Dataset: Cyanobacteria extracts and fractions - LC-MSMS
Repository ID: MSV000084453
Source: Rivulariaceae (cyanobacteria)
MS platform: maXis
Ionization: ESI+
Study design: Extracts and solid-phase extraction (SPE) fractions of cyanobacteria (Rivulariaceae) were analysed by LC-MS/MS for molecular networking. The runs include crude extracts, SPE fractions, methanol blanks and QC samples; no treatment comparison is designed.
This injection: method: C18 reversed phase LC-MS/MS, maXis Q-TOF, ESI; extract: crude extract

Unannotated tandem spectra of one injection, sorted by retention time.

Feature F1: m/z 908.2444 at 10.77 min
tall (> 20 %)	429.083 371.092 359.019 357.059 356.062 355.060 299.049 223.045
medium (5–20 %)	445.114 372.093

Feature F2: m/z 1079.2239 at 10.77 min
tall (> 20 %)	946.247 945.247 944.247 943.246
medium (5–20 %)	948.241 947.243
short (≤ 5 %)	1077.264 447.086

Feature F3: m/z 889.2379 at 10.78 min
tall (> 20 %)	430.082 429.082 359.019 356.061 355.060 341.007 299.049 239.078 225.025 221.066

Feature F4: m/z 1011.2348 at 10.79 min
tall (> 20 %)	946.245 945.245 944.247 943.247 542.119 541.119 448.087 447.085
medium (5–20 %)	947.246 543.118

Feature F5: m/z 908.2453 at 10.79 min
tall (> 20 %)	429.083 371.092 359.020 356.061 355.060 299.049 223.046
medium (5–20 %)	445.112 372.093 357.058

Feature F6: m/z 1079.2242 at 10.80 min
tall (> 20 %)	946.247 945.245 944.248 943.248
medium (5–20 %)	1077.268 948.241 947.244 357.059 356.061 355.060

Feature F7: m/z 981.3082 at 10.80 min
tall (> 20 %)	430.086 429.082 371.095 359.019 356.061 355.062 299.050
medium (5–20 %)	431.079 239.077 237.063

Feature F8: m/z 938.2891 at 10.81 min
tall (> 20 %)	429.083 371.092 359.019 356.061 355.061 299.049 237.062
medium (5–20 %)	430.084 357.058 238.064

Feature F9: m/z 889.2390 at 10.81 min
tall (> 20 %)	429.082 360.019 359.019 356.062 355.060 341.007 299.049 239.077 225.025 149.019

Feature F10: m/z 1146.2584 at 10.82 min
tall (> 20 %)	1080.270 1079.271 1078.271 1077.270 615.139 581.112 543.117 542.118 541.119 467.099

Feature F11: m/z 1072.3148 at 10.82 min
tall (> 20 %)	429.082 371.092 359.018 356.061 355.060 299.049
medium (5–20 %)	445.114 430.083 372.092 357.059

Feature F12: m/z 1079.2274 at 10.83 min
tall (> 20 %)	1077.268 944.241 431.080 373.091 371.092 358.059 357.058 356.063 355.061 299.050

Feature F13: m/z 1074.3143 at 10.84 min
tall (> 20 %)	429.083 371.092 359.019 356.061 355.060 299.049
medium (5–20 %)	445.115 430.083 372.093 357.059

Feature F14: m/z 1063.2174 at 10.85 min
tall (> 20 %)	1063.221
short (≤ 5 %)	925.131 923.123 490.050 489.051 371.093 357.060 356.065 355.059 300.050

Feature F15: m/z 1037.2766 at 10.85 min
tall (> 20 %)	429.083 415.029 359.018 356.060 355.059 299.049 281.037 239.078 225.024 221.065

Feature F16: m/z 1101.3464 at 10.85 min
tall (> 20 %)	615.140 543.119 542.119 541.120 467.095 355.059
medium (5–20 %)	616.142 581.109 544.121 299.047

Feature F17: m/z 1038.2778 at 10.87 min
tall (> 20 %)	429.083 415.029 359.018 356.061 355.060 299.049 239.078 225.026 221.066
medium (5–20 %)	281.037

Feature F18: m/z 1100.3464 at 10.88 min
tall (> 20 %)	615.141 581.112 543.116 542.119 541.118 467.098 299.048
medium (5–20 %)	1097.229 616.142 355.059

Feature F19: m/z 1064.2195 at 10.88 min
tall (> 20 %)	1064.222
medium (5–20 %)	355.062 299.050
short (≤ 5 %)	1062.238 668.959

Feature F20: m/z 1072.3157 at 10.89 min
tall (> 20 %)	429.082 371.092 359.019 356.062 355.061 299.049
medium (5–20 %)	445.114 430.083 372.094 357.059

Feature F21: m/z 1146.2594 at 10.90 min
tall (> 20 %)	1081.270 1080.270 1079.269 1078.272 1077.271 615.140 581.113 543.118 542.120 541.119

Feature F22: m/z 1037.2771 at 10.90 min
tall (> 20 %)	429.082 415.030 359.020 356.061 355.060 299.050 281.037 239.078 225.025 221.066

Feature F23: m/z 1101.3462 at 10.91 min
tall (> 20 %)	615.140 543.117 542.118 541.120 467.097
medium (5–20 %)	616.141 581.112 468.101 355.061 299.050

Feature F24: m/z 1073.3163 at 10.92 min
tall (> 20 %)	429.083 371.092 359.019 357.060 356.062 355.061 299.049
medium (5–20 %)	445.114 430.085 372.093

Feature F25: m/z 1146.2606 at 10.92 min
tall (> 20 %)	1080.268 1079.270 1078.272 1077.274 615.139 581.112 543.118 542.119 541.118 467.096

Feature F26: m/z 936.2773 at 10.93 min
tall (> 20 %)	429.083 371.092 359.021 355.059 299.049 237.062
medium (5–20 %)	445.118 430.079 356.060 284.997

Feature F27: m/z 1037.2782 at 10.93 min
tall (> 20 %)	429.083 359.021 356.060 355.060 300.046 299.049 281.037 239.078 225.026 221.066

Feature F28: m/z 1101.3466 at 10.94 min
tall (> 20 %)	617.138 616.140 615.139 581.114 543.117 542.119 541.118 467.097
medium (5–20 %)	468.103 239.080

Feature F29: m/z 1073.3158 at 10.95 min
tall (> 20 %)	429.081 371.092 359.018 356.061 355.061 299.049
medium (5–20 %)	445.113 430.084 372.093 357.059

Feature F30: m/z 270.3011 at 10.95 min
tall (> 20 %)	270.300 226.236 186.201
medium (5–20 %)	102.095
short (≤ 5 %)	254.234 132.958 101.085 83.052

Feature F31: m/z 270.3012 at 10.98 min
tall (> 20 %)	270.301 226.235 186.200
short (≤ 5 %)	189.093 184.184 102.096 69.034

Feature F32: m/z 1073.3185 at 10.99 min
tall (> 20 %)	445.113 429.082 372.091 371.090 359.020 357.056 356.059 355.060 299.047 284.996

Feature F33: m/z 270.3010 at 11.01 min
tall (> 20 %)	270.301 226.234 186.200
medium (5–20 %)	187.204
short (≤ 5 %)	268.149 204.044 133.989

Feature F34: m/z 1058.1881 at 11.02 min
tall (> 20 %)	991.197 990.199 989.199 924.129 923.128 922.134 921.130 285.026 134.994
medium (5–20 %)	925.131

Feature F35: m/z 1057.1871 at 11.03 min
tall (> 20 %)	991.202 990.203 989.199 924.128 923.129 922.129 921.130 134.994
medium (5–20 %)	992.202 285.027

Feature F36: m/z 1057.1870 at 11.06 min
tall (> 20 %)	991.198 990.199 989.196 924.131 923.124 922.130 921.131 285.025 134.994
medium (5–20 %)	925.126

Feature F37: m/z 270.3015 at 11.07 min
tall (> 20 %)	270.301 226.235 186.201
short (≤ 5 %)	227.245 187.203 132.962 97.072

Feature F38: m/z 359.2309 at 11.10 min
tall (> 20 %)	359.228
medium (5–20 %)	226.932 158.939 90.941
short (≤ 5 %)	222.962 156.968

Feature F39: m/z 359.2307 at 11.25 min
tall (> 20 %)	359.233 90.943
medium (5–20 %)	357.259 158.939

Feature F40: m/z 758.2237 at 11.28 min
tall (> 20 %)	503.103 429.083 415.031 359.019 355.061 341.009 300.051 299.049 281.038 149.020

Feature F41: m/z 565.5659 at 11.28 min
tall (> 20 %)	327.325 311.300 310.299 309.315 299.292 282.265 226.934
medium (5–20 %)	283.272 281.280 158.940

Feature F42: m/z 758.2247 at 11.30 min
tall (> 20 %)	429.083 415.030 359.018 355.061 300.050 299.050 281.037 239.078 167.032 149.020

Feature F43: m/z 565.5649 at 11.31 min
tall (> 20 %)	327.329 311.303 310.299 299.293 283.269 282.265 226.934 158.939
medium (5–20 %)	309.317 281.286

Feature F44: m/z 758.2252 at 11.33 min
tall (> 20 %)	429.083 415.031 359.020 355.059 300.051 299.049 281.037 239.078 225.025 149.019

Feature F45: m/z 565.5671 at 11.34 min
tall (> 20 %)	327.325 310.300 299.295 283.269 282.266 226.934 158.940
medium (5–20 %)	309.313 281.283 90.944

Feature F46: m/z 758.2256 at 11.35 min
tall (> 20 %)	429.084 415.030 359.020 355.060 300.050 299.049 281.037 239.078 225.025 149.020

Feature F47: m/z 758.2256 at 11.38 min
tall (> 20 %)	429.084 415.031 359.020 355.061 300.050 299.049 281.037 239.079 167.033 149.019

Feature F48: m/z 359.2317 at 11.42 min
tall (> 20 %)	359.229
medium (5–20 %)	357.208 357.184 222.958 158.939 90.946

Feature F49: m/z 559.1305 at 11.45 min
tall (> 20 %)	559.135
medium (5–20 %)	557.263 556.551 556.498 358.212 357.188 227.020 225.036

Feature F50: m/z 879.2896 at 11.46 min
tall (> 20 %)	237.062
medium (5–20 %)	311.087 239.060 238.064
short (≤ 5 %)	312.086

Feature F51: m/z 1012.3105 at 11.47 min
tall (> 20 %)	429.083 371.093 359.018 356.062 355.060 299.049 237.063
medium (5–20 %)	445.114 430.082 357.059

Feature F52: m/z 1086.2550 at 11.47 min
tall (> 20 %)	1021.266 1020.267 1019.265 1018.269 1017.268 615.139 542.122 541.121 521.108
medium (5–20 %)	447.083

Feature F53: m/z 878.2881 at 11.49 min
tall (> 20 %)	238.063 237.062
medium (5–20 %)	311.086 239.062
short (≤ 5 %)	312.088 181.049

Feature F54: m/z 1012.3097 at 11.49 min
tall (> 20 %)	429.084 371.092 359.019 356.061 355.060 299.050 237.062
medium (5–20 %)	445.113 430.085 357.060

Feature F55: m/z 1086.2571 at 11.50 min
tall (> 20 %)	1021.269 1020.267 1019.267 1018.269 1017.266 542.119 541.118 522.107 521.107
medium (5–20 %)	447.086

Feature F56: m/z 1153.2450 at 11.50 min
tall (> 20 %)	1021.268 1020.262 1019.268 1018.268 1017.266
medium (5–20 %)	1022.269
short (≤ 5 %)	541.123 521.111

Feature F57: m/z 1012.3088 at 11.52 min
tall (> 20 %)	429.081 371.092 359.019 357.059 356.062 355.060 299.049 237.062
medium (5–20 %)	445.114 372.092

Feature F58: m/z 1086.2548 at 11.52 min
tall (> 20 %)	1021.265 1020.265 1019.266 1018.267 1017.268 542.120 541.120 521.107
medium (5–20 %)	522.107 447.085

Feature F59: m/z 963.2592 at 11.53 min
tall (> 20 %)	429.081 415.030 359.018 356.061 355.061 299.049 281.037 239.078 225.025 221.066

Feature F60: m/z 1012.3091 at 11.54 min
tall (> 20 %)	429.083 371.092 359.019 357.059 356.061 355.061 299.049 237.062
medium (5–20 %)	445.115 430.082

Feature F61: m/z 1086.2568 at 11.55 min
tall (> 20 %)	1021.267 1020.267 1019.266 1018.269 1017.266 542.120 541.119 521.107
medium (5–20 %)	522.109 447.086

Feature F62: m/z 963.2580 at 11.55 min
tall (> 20 %)	429.083 415.029 359.019 356.061 355.061 299.049 281.038 239.079 225.025 221.066

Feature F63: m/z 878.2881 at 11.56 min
tall (> 20 %)	238.063 237.063
medium (5–20 %)	311.086 239.061
short (≤ 5 %)	312.087 181.051 163.036

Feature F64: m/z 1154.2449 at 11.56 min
tall (> 20 %)	1021.265 1020.267 1019.266 1018.268 1017.268
medium (5–20 %)	1022.267

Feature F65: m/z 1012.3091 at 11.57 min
tall (> 20 %)	429.083 371.093 359.020 357.059 356.061 355.061 299.050 237.062
medium (5–20 %)	445.115 430.084

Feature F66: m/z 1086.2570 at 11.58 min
tall (> 20 %)	1021.265 1020.265 1019.266 1018.269 1017.267 542.120 541.118 522.109 521.107
medium (5–20 %)	543.118

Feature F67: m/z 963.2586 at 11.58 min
tall (> 20 %)	429.082 415.032 359.020 355.060 299.050 281.037 239.078 225.025 221.066 167.032

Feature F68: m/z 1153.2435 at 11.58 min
tall (> 20 %)	1021.267 1020.267 1019.268 1018.269 1017.270
medium (5–20 %)	1022.267
short (≤ 5 %)	1153.252 1151.292 1023.260 355.059

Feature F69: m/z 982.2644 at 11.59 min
tall (> 20 %)	429.083 372.095 371.094 359.020 357.058 356.062 355.061 299.051 223.046
medium (5–20 %)	284.997

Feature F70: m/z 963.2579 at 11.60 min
tall (> 20 %)	429.083 415.031 359.020 355.060 300.050 299.049 281.037 239.078 225.025 221.066

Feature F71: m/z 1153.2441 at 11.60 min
tall (> 20 %)	1021.268 1020.266 1019.270 1018.270 1017.267
medium (5–20 %)	1022.268
short (≤ 5 %)	1151.270 541.110 357.059 355.055

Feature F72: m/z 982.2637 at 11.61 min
tall (> 20 %)	445.114 429.084 372.093 371.092 359.020 356.061 355.060 299.049
medium (5–20 %)	357.058 223.046

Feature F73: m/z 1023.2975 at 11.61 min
tall (> 20 %)	429.082 359.020 357.060 356.060 355.060 299.050 281.038 239.077 225.026 221.067

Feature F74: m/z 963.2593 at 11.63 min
tall (> 20 %)	429.083 415.031 359.020 355.061 341.009 299.050 281.038 239.078 225.025 167.032

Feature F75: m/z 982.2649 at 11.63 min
tall (> 20 %)	445.114 429.083 371.093 359.021 356.062 355.061 299.051
medium (5–20 %)	372.092 357.060 223.045

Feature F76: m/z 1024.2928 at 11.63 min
tall (> 20 %)	503.104 431.082 429.083 359.021 356.061 355.061 341.007 299.048 239.079 225.026

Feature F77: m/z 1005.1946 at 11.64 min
tall (> 20 %)	1005.191 1003.193
medium (5–20 %)	566.071 565.080 491.060 359.018 355.062 299.051 237.061
short (≤ 5 %)	728.930

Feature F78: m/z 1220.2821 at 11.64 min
tall (> 20 %)	1154.285 1153.296 1152.298 1151.291 655.138 615.138 543.118 542.121 541.119 467.095

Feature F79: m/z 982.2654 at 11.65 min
tall (> 20 %)	429.085 372.093 371.093 359.021 357.059 356.063 355.062 299.051 223.046
medium (5–20 %)	445.113

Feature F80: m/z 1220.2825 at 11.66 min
tall (> 20 %)	1154.287 1153.296 1152.293 1151.290 655.135 615.139 543.119 542.123 541.119 467.098

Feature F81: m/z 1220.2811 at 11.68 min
tall (> 20 %)	1154.288 1153.298 1152.297 1151.290 655.135 615.142 543.118 542.120 541.119 467.098

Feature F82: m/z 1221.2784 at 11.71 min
tall (> 20 %)	1155.289 1154.294 1153.291 1152.293 1151.294 615.140 543.117 542.122 541.119 467.099

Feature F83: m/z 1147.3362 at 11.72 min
tall (> 20 %)	445.116 429.083 372.094 371.094 359.021 356.063 355.061 299.051
medium (5–20 %)	430.083 357.060

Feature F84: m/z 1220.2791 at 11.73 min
tall (> 20 %)	1154.288 1153.288 1152.292 1151.290 655.131 615.140 543.118 542.120 541.119 467.098

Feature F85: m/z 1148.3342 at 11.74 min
tall (> 20 %)	445.114 429.082 371.094 359.019 357.061 356.062 355.061 299.050
medium (5–20 %)	430.083 372.093

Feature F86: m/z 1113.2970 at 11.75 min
tall (> 20 %)	429.081 359.021 356.060 355.061 300.049 299.050 239.079 225.025 221.068 167.032

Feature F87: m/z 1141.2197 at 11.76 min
tall (> 20 %)	1141.214 1139.220 355.061
medium (5–20 %)	1138.242 445.115 429.082 371.094 359.020 341.009 299.050

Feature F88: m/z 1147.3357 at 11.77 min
tall (> 20 %)	429.083 371.092 359.018 356.063 355.060 299.048
medium (5–20 %)	1144.214 445.116 430.083 357.058

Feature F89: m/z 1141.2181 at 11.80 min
tall (> 20 %)	1141.217 1139.220
medium (5–20 %)	355.061
short (≤ 5 %)	1138.232 429.084 371.087 359.020

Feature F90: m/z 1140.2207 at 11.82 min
tall (> 20 %)	1140.221
medium (5–20 %)	1138.238 1137.239
short (≤ 5 %)	1049.161 744.978 429.083 355.065 299.054 240.081 221.062

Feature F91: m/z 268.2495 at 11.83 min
tall (> 20 %)	226.234 186.200
medium (5–20 %)	227.237

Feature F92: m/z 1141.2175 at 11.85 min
tall (> 20 %)	1141.217 1139.220
medium (5–20 %)	1138.236
short (≤ 5 %)	1137.237 1050.167 371.086 355.065

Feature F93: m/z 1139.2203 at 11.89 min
tall (> 20 %)	1139.220
short (≤ 5 %)	1137.245 1133.438 819.009 818.002 744.961 167.032

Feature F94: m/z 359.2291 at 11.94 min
tall (> 20 %)	359.229
medium (5–20 %)	357.200 90.945

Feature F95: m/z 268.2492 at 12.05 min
tall (> 20 %)	268.249 227.238 226.234 186.200
medium (5–20 %)	187.208 166.142 134.975 95.049

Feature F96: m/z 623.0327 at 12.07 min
tall (> 20 %)	623.033 558.012 540.005 477.987 393.962
medium (5–20 %)	621.399 475.989 455.977 415.963 413.965

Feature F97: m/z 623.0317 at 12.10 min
tall (> 20 %)	623.032 558.016 540.003 477.984
medium (5–20 %)	621.411 475.992 455.983 415.966 393.963 142.912

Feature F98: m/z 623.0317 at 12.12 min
tall (> 20 %)	623.033 558.014 540.004 477.985
medium (5–20 %)	541.002 475.991 455.983 415.970 413.969 393.963

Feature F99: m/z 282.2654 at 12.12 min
tall (> 20 %)	282.267 240.252
medium (5–20 %)	238.237 151.126 137.105 123.091 111.086 109.069 100.082 95.054

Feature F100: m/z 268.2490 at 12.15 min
tall (> 20 %)	268.249 226.233 186.199
medium (5–20 %)	227.238 224.219 184.186 170.169 111.087 85.067 83.052

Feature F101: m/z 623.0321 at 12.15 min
tall (> 20 %)	623.032 558.015 540.004 477.985
medium (5–20 %)	620.429 475.986 455.983 413.972 393.962 331.942

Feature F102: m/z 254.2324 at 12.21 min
tall (> 20 %)	212.218
medium (5–20 %)	254.232 213.222 83.053
short (≤ 5 %)	214.090 142.129 126.098 123.088 115.933 97.069

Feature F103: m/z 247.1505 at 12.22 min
tall (> 20 %)	148.061 124.059
medium (5–20 %)	165.090 125.062 107.030 83.026
short (≤ 5 %)	149.066 135.944

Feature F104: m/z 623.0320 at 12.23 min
tall (> 20 %)	623.032 558.014 540.004 477.986
medium (5–20 %)	541.005 475.988 455.982 415.965 413.970 393.962

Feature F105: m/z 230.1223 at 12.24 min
tall (> 20 %)	230.122 149.057 148.061 124.059 118.939 107.029
medium (5–20 %)	189.093 120.937 117.929 116.924

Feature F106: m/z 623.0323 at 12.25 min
tall (> 20 %)	623.032 558.016 540.004 477.985
medium (5–20 %)	541.007 475.990 455.983 415.967 413.969 393.963

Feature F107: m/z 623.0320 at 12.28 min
tall (> 20 %)	623.032 558.016 540.004 477.986
medium (5–20 %)	475.990 455.984 415.967 413.971 393.964 331.943

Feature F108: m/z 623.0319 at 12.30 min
tall (> 20 %)	623.031 558.015 540.004 477.985
medium (5–20 %)	541.008 475.989 455.983 415.967 413.970 393.963

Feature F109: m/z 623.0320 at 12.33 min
tall (> 20 %)	623.031 558.015 540.004 477.985
medium (5–20 %)	541.007 475.990 455.983 415.966 413.969 393.963
